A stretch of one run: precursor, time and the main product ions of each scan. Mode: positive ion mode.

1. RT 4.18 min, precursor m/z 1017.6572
>25%: 415.3186, 416.3213, 433.3331, 434.3393. 5-25%: 159.1041, 253.1948, 379.3020, 397.3085, 398.3094, 417.3306, 451.3438, 452.3337, 452.3667, 469.3528, 470.3506, 495.2671, 514.2959, 531.2980, 937.7034. <5%: 254.2041, 255.2122, 380.2998, 415.1933, 435.3376, 469.2430, 495.2240, 513.2853, 938.7283.

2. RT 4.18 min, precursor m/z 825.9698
>25%: 415.3188, 416.3218, 433.3292, 434.3326. 5-25%: 397.3094, 435.3371, 451.3394, 469.3511, 495.2762, 513.2866, 514.2890, 531.2979, 549.3084. <5%: 159.1049, 253.1963, 379.2978, 398.3130, 417.3254, 452.3434, 470.3539, 496.2793, 515.2867, 532.3011, 550.3109.

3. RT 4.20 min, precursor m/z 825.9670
>25%: 415.3190, 416.3227, 433.3296, 434.3326. 5-25%: 397.3087, 417.3275, 435.3362, 451.3402, 469.3509, 495.2767, 513.2867, 514.2908, 531.2971, 549.3087. <5%: 159.1054, 253.1965, 379.2974, 398.3122, 452.3433, 470.3548, 496.2782, 532.3004, 550.3121.

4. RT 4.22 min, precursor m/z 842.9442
>25%: 415.3198, 416.3275, 433.3291, 434.3316, 451.3460, 469.3524, 486.3682, 491.3383, 566.3343. 5-25%: 397.3134, 417.3216, 433.2703, 435.3398, 452.3414, 470.3600, 473.3210, 474.3289, 487.3857, 492.3327, 495.2744, 513.2905, 514.2934, 531.3020, 549.3063, 566.2828, 567.3294, 571.2863, 587.2648.

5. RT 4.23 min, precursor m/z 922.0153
>25%: 415.3231, 433.3289, 922.0142. 5-25%: 416.3197, 434.3348, 451.3438, 469.3581, 491.3367, 513.2798, 549.3076, 571.2953. <5%: 377.2290, 397.3285, 417.3348, 451.3077, 452.3012, 470.3533, 473.3266, 474.3428, 492.3463, 495.2684, 496.2926, 514.2920, 515.2947, 531.2986, 532.2856, 549.2622, 550.3070.

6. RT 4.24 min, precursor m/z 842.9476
>25%: 415.3206, 433.3299, 434.3336, 469.3551, 473.3264, 491.3351, 566.3329. 5-25%: 253.1954, 397.3073, 416.3228, 435.3312, 451.3405, 470.3499, 473.2743, 486.3766, 487.3795, 491.2878, 492.3397, 495.2739, 513.2887, 531.3015, 549.3058, 567.3441, 571.2863, 587.2593. <5%: 398.3080, 417.3204, 433.2031.

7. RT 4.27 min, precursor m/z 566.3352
>25%: 397.3088, 415.3185, 416.3242, 433.3292. 5-25%: 159.1062, 253.1963, 254.2003, 255.2102, 281.2272, 361.2898, 379.2990, 398.3145, 434.3345, 469.3494. <5%: 135.1187, 201.1672, 213.1652, 215.1827, 227.1804, 271.2071, 287.2012, 297.2592, 323.2745, 380.3029, 417.3249, 451.3365, 491.3294, 533.2244.

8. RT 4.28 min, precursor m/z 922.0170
>25%: 415.3188, 433.3311, 922.0173. 5-25%: 397.3029, 416.3300, 434.3391, 451.3398, 469.3434, 473.3212, 491.3311, 495.2760, 513.2904, 549.3074, 571.2892. <5%: 159.1084, 376.1834, 416.2675, 452.3445, 469.2752, 492.3312, 514.2680, 531.2923, 531.3290, 532.2848, 550.3218, 566.3161, 571.2418, 572.2943.

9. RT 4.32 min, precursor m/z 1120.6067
>25%: 415.3195, 433.3303, 434.3296, 451.3380, 469.3485, 470.3541, 473.3223, 486.3784, 491.3293, 513.2855, 549.3082, 566.3389, 567.3404, 568.3317, 571.2891, 572.2864, 1017.6611, 1039.6426, 1040.6461. 5-25%: 416.3233, 487.3786, 492.3329, 531.2949, 550.3169, 937.7007, 938.7001, 1018.6631, 1041.6566.

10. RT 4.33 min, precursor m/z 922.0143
>25%: 433.3281, 922.0129. 5-25%: 415.3157, 416.3230, 434.3306, 451.3380, 469.3374, 473.3233, 491.3249, 513.2906, 549.3063, 571.2865, 572.2983. <5%: 375.1948, 376.1908, 397.3151, 416.2462, 417.3268, 433.2349, 451.2937, 452.3211, 492.3338, 493.3416, 495.2330, 495.2690, 514.2833, 531.2833, 532.2902.

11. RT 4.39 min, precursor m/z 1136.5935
>25%: 415.3195, 433.3292, 434.3302, 451.3409, 469.3537, 473.3263, 486.3793, 491.3272, 566.3315, 571.2953, 587.2545, 588.2600, 1038.6040, 1039.6416, 1055.5967, 1056.6127. 5-25%: 397.3089, 416.3307, 470.3560, 474.3288, 513.2833, 549.3121, 569.2369, 572.2911, 593.2645, 1037.5826, 1039.5427, 1040.6393.

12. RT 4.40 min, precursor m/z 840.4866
>25%: 415.3184, 416.3240, 433.3281, 434.3329, 451.3437, 469.3505, 473.3259, 486.3791, 491.3324, 566.3365. 5-25%: 379.3027, 397.3075, 415.2140, 416.2504, 435.3395, 450.3556, 452.3436, 470.3568, 474.3299, 487.3869, 492.3250, 495.2729, 513.2852, 531.3037, 549.3091, 567.3403, 571.2934, 587.2473.

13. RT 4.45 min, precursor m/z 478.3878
>25%: 365.2816, 478.3861. 5-25%: 111.0891, 119.0886, 147.1225, 159.1141, 173.1317, 199.1499, 239.1794, 253.1948, 254.1999, 293.2242, 295.2394, 347.2772, 379.2964, 383.2959, 476.3633. <5%: 130.0494, 161.1373, 163.1504, 171.1124, 187.1476, 208.9971, 227.1822, 251.1610, 251.1835, 255.1745, 462.3440.

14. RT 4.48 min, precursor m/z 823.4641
>25%: 415.3189, 433.3313. 5-25%: 397.2966, 416.3281, 417.3201, 434.3282, 451.3410, 452.3277, 469.3555, 470.3521, 474.3148, 495.2775, 513.2896, 531.3073, 549.3110. <5%: 254.2034, 415.1876, 433.2155, 435.3301, 477.2631, 491.3365, 496.2944, 497.2856, 513.2233, 514.2787, 515.2758, 531.2424, 532.2911.

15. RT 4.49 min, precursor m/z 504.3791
>25%: 504.3778. <5%: 162.0242, 181.1592, 256.1746, 274.1788, 355.2545, 381.2580, 468.3466, 486.3664, 487.3753, 488.3857.

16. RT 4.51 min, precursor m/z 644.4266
>25%: 587.2571, 619.2624, 644.4214. 5-25%: 111.1205, 151.1063, 156.8260, 163.0795, 199.0621, 213.1598, 253.1977, 265.1017, 280.1803, 379.2983, 397.3012, 433.3185, 468.3219, 469.2344, 491.3391, 505.2564, 555.1904, 584.2391, 585.2183, 588.2593, 601.2587, 603.2876, 620.2520, 620.2902, 621.2618.

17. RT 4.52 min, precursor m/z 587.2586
>25%: 587.2572. 5-25%: 469.3351, 471.3004, 473.3215, 487.3396, 491.3283, 505.3459, 506.3555, 569.2475. <5%: 253.1961, 355.2555, 415.3159, 439.3133, 440.3207, 460.3097, 470.3323, 472.2889, 474.3311, 487.2970, 488.3353, 492.3470, 507.3042, 511.1905, 531.3209, 551.2485, 558.0251, 569.1739, 585.2291.

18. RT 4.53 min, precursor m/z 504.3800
>25%: 355.2622, 504.3806. 5-25%: 105.0741, 107.0901, 133.1024, 145.1042, 159.1247, 161.1367, 162.0207, 171.1229, 181.1636, 185.1350, 199.1570, 211.1492, 213.1660, 215.1860, 235.1715, 245.1555, 247.1671, 256.1722, 261.1844, 274.1892, 281.2261, 283.1900, 355.1993, 356.2645, 385.3071, 453.2321.

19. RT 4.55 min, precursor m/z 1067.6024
>25%: 385.3093, 403.3198, 415.3200, 416.3224, 433.3295, 434.3328, 513.2852. 5-25%: 367.2985, 386.3124, 397.3086, 404.3226, 421.3301, 435.3421, 439.3403, 440.3403, 451.3427, 465.2638, 469.3502, 483.2762, 495.2769, 496.2806, 514.2916, 531.2979, 532.3006, 549.3057, 907.6870, 908.6990, 987.6472.

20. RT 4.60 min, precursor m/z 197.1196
>25%: 99.0501, 125.0634, 137.0633. 5-25%: 97.0697, 105.0764, 107.0875, 109.0684, 115.0592, 126.0693, 127.0454, 128.0511, 128.0671, 133.1050, 138.0657, 143.0901. <5%: 98.0683, 103.0590, 105.0393, 108.0645, 117.0762, 118.0820, 129.0755, 131.0948, 137.0116, 138.0443, 146.0725, 161.0989, 162.1007.

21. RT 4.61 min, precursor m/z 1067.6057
>25%: 385.3106, 397.3086, 403.3183, 415.3190, 416.3237, 433.3291, 434.3336, 451.3387, 464.2804, 469.3527. 5-25%: 367.2982, 386.3140, 404.3289, 421.3294, 439.3406, 461.3270, 465.2675, 468.3686, 473.3277, 482.2912, 483.2762, 495.2781, 513.2847, 522.2952, 531.3053, 536.3243, 549.3076, 557.2401.

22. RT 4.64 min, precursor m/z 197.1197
>25%: 125.0656, 137.0637. 5-25%: 97.0721, 99.0471, 105.0731, 109.0722, 115.0604, 119.0686, 126.0637, 127.0425, 128.0640, 133.1068, 138.0683. <5%: 107.0973, 119.0940, 131.0832, 132.0571, 144.0953, 155.1035, 161.1079.

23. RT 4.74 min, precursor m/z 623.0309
>25%: 477.9879, 540.0072, 558.0167, 623.0314. 5-25%: 289.9409, 331.9529, 351.9603, 393.9704, 413.9767, 415.9736, 455.9881, 457.9841, 475.9935, 478.9882, 541.0106. <5%: 269.9383, 287.9481, 290.9241, 291.9419, 329.9547, 352.9460, 353.9540, 371.9705, 373.9666, 395.9640, 559.0185.

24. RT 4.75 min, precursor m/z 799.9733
>25%: 399.3247, 400.3267, 417.3340, 418.3368, 497.2918. 5-25%: 435.3466, 479.2830, 480.2857, 498.2972, 515.3016, 533.3100. <5%: 381.3123, 401.3316, 419.3396, 436.3531, 453.3572, 481.2795, 499.2992, 516.3094.

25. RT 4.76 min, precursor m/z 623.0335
>25%: 477.9886, 540.0057, 558.0173, 623.0331. 5-25%: 289.9463, 331.9534, 351.9612, 353.9572, 393.9699, 413.9775, 415.9721, 455.9850, 457.9833, 475.9934, 541.0103. <5%: 125.9949, 204.9743, 269.9402, 287.9468, 290.9282, 309.9561, 329.9563, 352.9416, 373.9606, 395.9694, 478.9864, 494.0057, 559.0220.

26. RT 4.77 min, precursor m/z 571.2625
>25%: 475.3375, 571.2625. 5-25%: 457.3217, 476.3422, 491.3310, 553.2526. <5%: 137.0497, 255.2062, 381.3074, 382.3097, 399.3009, 415.3173, 417.3310, 439.3156, 455.2951, 458.3292, 473.3147, 474.3157, 475.2457, 476.2778, 477.3361, 492.3368, 493.3404, 515.3376, 535.2292, 553.1783, 554.2479, 555.2540.

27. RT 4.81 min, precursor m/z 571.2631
>25%: 475.3377, 491.3329, 571.2629. 5-25%: 137.0499, 361.2878, 379.2956, 439.3214, 457.3326, 473.3135, 476.3417, 492.3354, 515.3419, 516.3433, 553.2518, 554.2643. <5%: 159.1249, 233.1074, 251.1823, 265.1941, 380.3052, 399.3256, 415.3301, 458.3374, 475.2423, 517.2283, 533.3515, 535.2415, 569.3701.

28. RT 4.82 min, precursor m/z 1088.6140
>25%: 399.3255, 417.3324, 457.3273, 458.3358, 470.3824, 475.3382, 476.3402, 497.2922, 555.2942. 5-25%: 381.3161, 400.3308, 418.3392, 439.3169, 453.3549, 471.3872, 479.2817, 480.2854, 498.2943, 499.2898, 533.3138, 534.3146, 537.2842, 550.3381, 551.3401, 555.2181, 556.3013, 1007.6564, 1008.6577.

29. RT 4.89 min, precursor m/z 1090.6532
>25%: 504.3120, 522.3237, 523.3293. 5-25%: 457.3301, 475.3329, 505.3159, 506.3191, 524.3290, 540.3326, 541.3367, 555.2948, 558.3441. <5%: 379.2983, 380.3046, 417.3293, 439.3203, 470.3923, 475.2616, 476.3221, 497.2926, 504.1742, 505.2300, 525.3250, 542.3400, 556.3038, 559.3463, 560.3453, 580.3322.

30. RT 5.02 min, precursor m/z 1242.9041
>25%: 373.2751, 426.3202, 427.3219, 817.5883, 818.5869. 5-25%: 355.2623, 356.2769, 357.2750, 374.2446, 374.2746, 413.3002, 426.2553, 431.2809, 799.5561, 800.5841, 819.5620, 819.6021, 834.6285, 835.6149. <5%: 381.2718, 384.1703, 391.2889, 392.2901, 546.3297, 781.5808, 782.5480, 800.5245, 817.3589.

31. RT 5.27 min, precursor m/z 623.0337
>25%: 475.9935, 477.9878, 540.0049, 558.0162, 623.0314. 5-25%: 145.0645, 289.9383, 300.0826, 331.9539, 351.9599, 393.9695, 413.9757, 415.9709, 455.9857, 457.9825, 478.9899, 541.0089. <5%: 125.9973, 269.9348, 287.9468, 290.9265, 292.9251, 329.9554, 333.9461, 352.9487, 353.9523, 395.9668, 559.0204.

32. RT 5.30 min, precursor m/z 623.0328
>25%: 477.9923, 540.0060, 558.0184, 623.0311. 5-25%: 289.9426, 291.9394, 331.9494, 351.9626, 393.9699, 395.9683, 413.9757, 415.9694, 455.9851, 457.9875, 475.9911, 541.0092, 559.0213. <5%: 125.9963, 287.9420, 290.9240, 329.9587, 333.9471, 353.9523, 354.9385, 373.9637, 391.9793, 411.9820, 478.9833.

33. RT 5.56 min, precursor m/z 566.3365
>25%: 148.0059, 253.1977, 397.3135, 398.3115, 415.3214, 416.3207, 433.3282. 5-25%: 104.1158, 141.0944, 159.1080, 163.1533, 175.1538, 184.0729, 225.1624, 251.1859, 254.2050, 267.2155, 271.2093, 281.2283, 355.2426, 361.2932, 379.2949, 397.2675, 415.2526, 416.2261, 434.3122, 491.3398, 528.3029.

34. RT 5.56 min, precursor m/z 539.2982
>25%: 104.1132, 184.0743, 441.3298, 442.3347, 459.3436, 460.3473. 5-25%: 105.0746, 125.0043, 126.0255, 135.1208, 145.1085, 158.1006, 165.0938, 187.1592, 201.1662, 205.1196, 215.1832, 245.0333, 248.0939, 381.3004, 443.3253, 449.2530, 457.3172, 465.2415, 476.2889, 477.3567, 481.2176, 506.3337.

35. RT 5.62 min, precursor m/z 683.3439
>25%: 199.0229, 585.3752, 586.3854. 5-25%: 120.9687, 161.1334, 163.0051, 181.0126, 200.0256, 217.0350, 445.2923, 585.2910, 622.0257. <5%: 105.1173, 164.1581, 184.0722, 199.9914, 333.2158, 337.2818, 369.3152, 397.3008, 409.3603, 453.3174, 464.2986, 551.3325, 552.3406, 558.0024, 585.2501, 587.3859.

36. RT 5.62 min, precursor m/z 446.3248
>25%: 105.0772, 107.0851, 109.0475, 143.0879, 144.1016, 147.0475, 149.0945, 159.1194, 161.1389, 175.1532, 184.0729, 207.1445, 208.1442, 211.1497, 213.1557, 222.1399, 265.1470, 318.1503, 318.1805, 319.1844, 331.1192, 411.3351, 430.2387. 5-25%: 148.0108, 217.1163, 223.1543, 230.1854, 320.1892.

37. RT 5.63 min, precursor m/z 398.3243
>25%: 398.3232. 5-25%: 95.0851, 107.0920, 111.1218, 135.1218, 144.1052, 149.1354, 163.1504, 167.1475, 184.0704, 195.2183, 219.2162, 237.2188, 283.1874, 339.2571. <5%: 113.1031, 115.1199, 121.1073, 145.1039, 147.1163, 159.1225, 171.1214, 195.1930, 201.1676, 227.1270, 255.1784, 255.2181, 340.2415.

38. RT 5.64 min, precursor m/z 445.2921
>25%: 445.2903. 5-25%: 109.0472, 126.0275, 128.0710, 133.1076, 143.0951, 145.1090, 159.0270, 161.1459, 179.1249, 184.0759, 194.1443, 201.1518, 210.1195, 211.0841, 239.1491, 313.1380, 318.1739, 331.1153, 351.3083, 413.1471, 443.3190.

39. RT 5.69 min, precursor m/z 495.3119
>25%: 184.0759, 189.1658, 201.1663, 203.1805, 215.1815, 379.3364, 397.3474. 5-25%: 104.1132, 121.1072, 123.1198, 133.1078, 135.1215, 145.1068, 147.1212, 149.1369, 159.1217, 161.1363, 175.1516, 177.1663, 213.1647, 229.1949, 243.2112, 253.1937, 255.2116, 257.2271, 283.2382, 297.2588, 477.2997.

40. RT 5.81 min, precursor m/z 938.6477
>25%: 459.2460, 518.3206. 5-25%: 146.9855, 443.2513, 460.2431, 502.3260, 503.3283, 519.3248, 520.3278. <5%: 104.1110, 184.0738, 313.2721.

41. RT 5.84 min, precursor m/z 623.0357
>25%: 477.9897, 540.0040, 558.0156, 623.0320. 5-25%: 287.9506, 289.9409, 331.9504, 351.9635, 393.9697, 413.9694, 415.9740, 455.9878, 475.9886, 541.0076. <5%: 125.9958, 248.9818, 291.9425, 311.9426, 329.9543, 333.9442, 349.9658, 352.9411, 353.9529, 391.9810, 414.9643, 433.9897, 457.9699, 478.9930.

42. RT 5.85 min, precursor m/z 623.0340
>25%: 477.9880, 540.0031, 558.0140, 623.0325. 5-25%: 248.9803, 287.9447, 289.9504, 290.9220, 331.9516, 351.9621, 393.9716, 413.9762, 415.9725, 416.9669, 455.9849, 457.9816, 475.9911, 478.9966, 541.0098, 559.0206. <5%: 125.9966, 269.9412, 291.9315, 329.9562, 349.9623, 353.9487, 391.9757, 395.9678.

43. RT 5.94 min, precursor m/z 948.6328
>25%: 104.1133, 459.2488, 496.3422, 518.3193. 5-25%: 184.0754, 459.1173, 459.1699, 460.2158, 460.2539, 497.3347, 518.2319, 519.3164, 520.3269, 544.3425. <5%: 105.1187, 140.0707, 261.1729, 291.1135, 339.2839, 454.3268, 473.2538, 487.3419, 498.3491, 544.3257, 546.3250, 580.2502, 722.9202, 751.5026.

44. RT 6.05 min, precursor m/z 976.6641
>25%: 485.2613, 544.3350, 545.3396. 5-25%: 104.1129, 486.2675, 546.3431. <5%: 485.1790.

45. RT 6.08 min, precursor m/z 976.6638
>25%: 485.2631, 544.3326, 545.3431. 5-25%: 104.1122, 184.0725, 486.2610. <5%: 473.2615, 482.3615, 485.1253, 510.2996, 510.3549, 518.3357, 532.3295, 543.2852, 546.3356.

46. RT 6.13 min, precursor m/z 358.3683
>25%: 358.3651. 5-25%: 106.0904, 340.3572. <5%: 102.0973, 112.1133, 118.0678, 119.0804, 121.0736, 123.1212, 135.1290, 137.0569, 144.1018, 157.1140, 184.0725, 213.1391, 257.2315, 260.1805, 296.2762, 296.3364, 315.3437, 320.2764, 338.3443, 341.3708, 356.3419.

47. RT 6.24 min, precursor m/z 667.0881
>25%: 184.0755, 622.0297. 5-25%: 103.0474, 313.2837, 367.2288, 539.9873, 623.0246. <5%: 104.1153, 113.0792, 241.0990, 342.2688, 353.9501, 364.9879, 530.3625, 557.9669, 601.2579, 621.8540.

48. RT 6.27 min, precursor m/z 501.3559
>25%: 120.9689, 341.3054, 417.2441, 461.2564, 501.3486. 5-25%: 95.0844, 97.1049, 135.0074, 140.0743, 146.0009, 164.0142, 177.0300, 184.0694, 190.1762, 194.9038, 195.0022, 217.1156, 258.2558, 285.2937, 326.2791, 337.2704, 341.2174, 342.2997, 366.1777, 381.2567, 418.2450, 443.2525, 499.2777.

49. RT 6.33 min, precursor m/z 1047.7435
>25%: 184.0744, 524.3781, 546.3522. 5-25%: 104.1118, 105.1161, 146.9851, 185.0824, 341.3122, 482.3105, 487.2263, 487.2863, 504.3067, 525.3712, 526.2891, 526.3749, 546.2725, 547.3482. <5%: 159.1038, 453.3326, 488.2531, 504.2455, 506.3495, 525.2454, 530.3209, 530.3541, 563.2682, 609.2864, 1047.7346.

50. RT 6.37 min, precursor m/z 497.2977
>25%: 104.1117, 184.0755, 313.2735. 5-25%: 98.9875, 104.0884, 125.0047, 155.0143, 168.0080, 185.0776, 224.0310, 239.2410, 314.2770. <5%: 95.0889, 105.0575, 115.0845, 117.0766, 140.0729, 148.0038, 154.9917, 177.1150, 180.9965, 201.1675, 215.1796, 221.2334, 253.1928, 313.1291, 315.2771, 462.2423.

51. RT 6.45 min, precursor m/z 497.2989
>25%: 184.0769. 5-25%: 95.0891, 104.1139, 125.0042, 185.0772, 224.0403, 258.1139, 294.3112, 313.2737, 314.2805. <5%: 105.1197, 121.0893, 155.0186, 157.0606, 163.1496, 181.0283, 198.0526, 241.1877, 249.1567, 294.2585, 313.2076, 313.2334, 313.3274, 314.2339, 355.3147, 385.2589, 417.3018, 479.2997.

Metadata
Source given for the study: animalia
MS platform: maXis
Preparation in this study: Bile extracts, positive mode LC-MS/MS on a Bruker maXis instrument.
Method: positive mode LC-MS/MS, maXis
Material: bile
Dataset: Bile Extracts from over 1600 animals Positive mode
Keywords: Bile Acids, Animals, Bile Salts
